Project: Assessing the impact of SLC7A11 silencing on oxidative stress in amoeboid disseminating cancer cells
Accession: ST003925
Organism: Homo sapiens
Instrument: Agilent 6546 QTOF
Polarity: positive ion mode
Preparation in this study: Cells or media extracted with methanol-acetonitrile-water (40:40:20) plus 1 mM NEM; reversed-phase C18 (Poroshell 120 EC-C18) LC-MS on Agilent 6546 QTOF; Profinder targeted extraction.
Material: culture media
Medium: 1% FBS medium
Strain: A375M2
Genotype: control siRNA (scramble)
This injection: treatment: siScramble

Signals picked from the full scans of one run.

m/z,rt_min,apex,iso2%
236.997,4.17,4.7e4,-
107.072,4.17,3.6e4,-
105.044,4.17,3.2e4,-
229.153,4.17,3.0e4,-
137.046,4.17,2.9e4,-
122.059,4.17,2.7e4,-
204.133,4.17,2.4e4,-
108.044,4.17,2.0e4,-
153.081,4.17,1.8e4,-
444.988,4.17,1.7e4,-
473.087,4.17,1.4e4,-
105.000,4.17,1.3e4,-
109.051,4.17,1.0e4,-
552.048,4.17,9.8e3,-
658.995,4.17,7.5e3,-
489.064,4.19,4.3e4,-
360.021,4.19,3.1e4,-
344.044,4.19,1.4e4,-
258.978,4.19,1.3e4,-
446.087,4.19,1.2e4,-
382.003,4.19,1.1e4,-
317.045,4.19,9.4e3,-
511.045,4.19,8.9e3,-
406.942,4.19,8.1e3,-
555.121,4.21,3.6e4,-
269.043,4.21,3.3e4,-
251.032,4.21,2.1e4,-
142.085,4.21,1.9e4,-
281.060,4.21,1.9e4,-
473.000,4.21,1.7e4,-
459.012,4.21,1.7e4,-
169.132,4.21,1.6e4,-
327.066,4.21,1.4e4,-
199.070,4.21,1.4e4,-
189.050,4.21,1.2e4,-
112.086,4.21,1.2e4,-
235.055,4.21,1.1e4,-
539.144,4.21,1.1e4,-
153.101,4.21,9.8e3,-
494.981,4.21,9.0e3,-
313.009,4.21,8.7e3,-
295.031,4.21,8.0e3,-
300.413,4.21,7.6e3,-
273.050,4.21,6.6e3,-
319.019,4.22,4.0e4,-
175.118,4.22,3.7e4,-
448.062,4.22,2.9e4,-
343.959,4.22,2.8e4,-
174.110,4.22,2.6e4,-
599.322,4.22,2.5e4,-
325.036,4.22,2.3e4,-
213.122,4.22,2.2e4,-
224.102,4.22,1.9e4,-
167.080,4.22,1.7e4,-
254.159,4.22,1.6e4,-
114.102,4.22,1.5e4,-
470.043,4.22,1.4e4,-
540.072,4.22,1.3e4,-
282.155,4.22,1.3e4,-
251.068,4.22,1.2e4,-
124.024,4.22,1.2e4,-
239.149,4.22,1.1e4,-
240.133,4.22,1.1e4,-
506.106,4.22,9.7e3,-
395.053,4.22,9.2e3,-
300.435,4.22,8.3e3,-
476.060,4.22,7.6e3,-
365.940,4.22,7.6e3,-
300.454,4.22,7.5e3,-
100.075,4.22,6.7e3,-
327.981,4.22,6.1e3,-
281.988,4.24,3.4e4,-
390.056,4.24,2.9e4,-
116.070,4.24,2.3e4,-
497.116,4.24,2.1e4,-
304.136,4.24,1.3e4,-
352.097,4.24,1.3e4,-
467.154,4.24,1.3e4,-
484.125,4.24,1.2e4,-
621.303,4.24,1.2e4,-
204.089,4.24,1.1e4,-
541.079,4.24,1.1e4,-
396.072,4.24,9.4e3,-
214.001,4.24,8.7e3,-
417.243,4.24,8.3e3,-
374.079,4.24,7.8e3,-
258.026,4.24,7.5e3,-
547.096,4.24,7.3e3,-
127.086,4.26,1.4e4,-
173.091,4.26,1.1e4,-
482.066,4.26,9.8e3,-
110.059,4.26,9.5e3,-
188.002,4.26,8.4e3,-
227.032,4.26,6.6e3,-
612.116,4.26,6.2e3,-
439.111,4.27,4.7e4,-
461.093,4.27,1.6e4,-
538.190,4.27,1.5e4,-
100.038,4.27,1.4e4,-
401.007,4.27,1.2e4,-
423.134,4.27,1.2e4,25
127.050,4.27,1.1e4,-
467.110,4.27,9.4e3,-
156.092,4.27,8.5e3,-
514.074,4.27,7.8e3,-
442.115,4.27,6.9e3,-
280.008,4.27,6.5e3,-
239.032,4.29,4.4e4,-
414.995,4.29,3.6e4,5
223.067,4.29,2.9e4,-
110.975,4.29,2.4e4,-
436.977,4.29,1.6e4,-
353.025,4.29,1.4e4,-
458.959,4.29,1.2e4,-
248.053,4.29,8.9e3,-
452.103,4.29,8.7e3,-
399.018,4.29,8.2e3,-
468.129,4.31,1.8e4,-
375.006,4.31,7.4e3,-
452.943,4.32,7.8e3,-
422.988,4.32,7.0e3,-
490.113,4.34,1.1e4,-
333.008,4.37,8.2e3,-
267.143,4.39,2.9e4,-
138.065,4.39,2.1e4,-
111.054,4.41,6.6e3,-
394.979,4.42,9.7e3,-
203.051,4.47,1.8e4,-
246.933,4.47,9.0e3,-
152.946,4.47,7.7e3,-
176.970,4.52,2.7e4,-
140.949,4.61,8.5e3,-
112.039,4.61,7.4e3,-
383.035,4.66,7.7e3,-
128.070,4.67,3.0e4,-
275.060,4.67,2.4e4,-
213.086,4.72,1.3e4,-
253.089,4.72,1.1e4,-
232.099,4.72,6.7e3,-
240.033,4.72,6.4e3,-
445.006,4.74,2.9e4,-
356.000,4.74,7.0e3,-
342.895,4.76,1.1e4,-
429.028,4.76,6.5e3,-
167.080,4.77,1.0e4,-
157.096,4.79,2.4e4,-
334.019,4.79,2.1e4,-
148.991,4.79,1.6e4,-
242.977,4.79,1.4e4,-
326.929,4.79,8.4e3,-
396.993,4.79,7.2e3,-
133.014,4.79,6.1e3,-
128.985,4.81,4.9e4,-
100.990,4.81,2.3e4,-
258.143,4.81,1.9e4,-
241.116,4.81,1.4e4,-
466.987,4.81,1.4e4,-
242.915,4.81,1.4e4,-
219.016,4.81,1.2e4,-
304.948,4.81,1.1e4,-
439.953,4.81,9.6e3,-
450.116,4.81,9.1e3,-
423.081,4.81,8.2e3,-
113.007,4.81,7.7e3,-
100.075,4.81,7.0e3,-
593.933,4.81,6.3e3,-
401.099,4.82,2.6e4,-
281.123,4.82,2.0e4,-
122.059,4.82,1.9e4,-
135.067,4.82,1.6e4,-
363.153,4.82,1.5e4,-
235.118,4.82,1.4e4,-
385.133,4.82,1.3e4,-
220.035,4.82,1.3e4,-
286.174,4.82,1.2e4,-
112.050,4.82,1.1e4,-
599.042,4.82,8.9e3,-
420.105,4.82,8.8e3,-
290.959,4.82,8.4e3,-
374.911,4.82,8.3e3,-
352.159,4.82,8.2e3,-
332.040,4.82,7.1e3,-
106.064,4.82,6.5e3,-
226.044,4.84,3.7e4,-
117.056,4.84,3.6e4,-
108.080,4.84,2.8e4,-
218.938,4.84,2.3e4,-
417.971,4.84,2.3e4,-
288.201,4.84,2.1e4,-
137.086,4.84,1.7e4,-
310.058,4.84,1.5e4,-
582.172,4.84,1.2e4,-
396.895,4.84,1.1e4,-
101.038,4.84,9.3e3,-
577.062,4.84,7.6e3,-
571.952,4.84,7.2e3,-
382.001,4.84,6.6e3,-
401.994,4.84,6.4e3,-
102.045,4.84,6.3e3,-
173.011,4.84,6.1e3,-
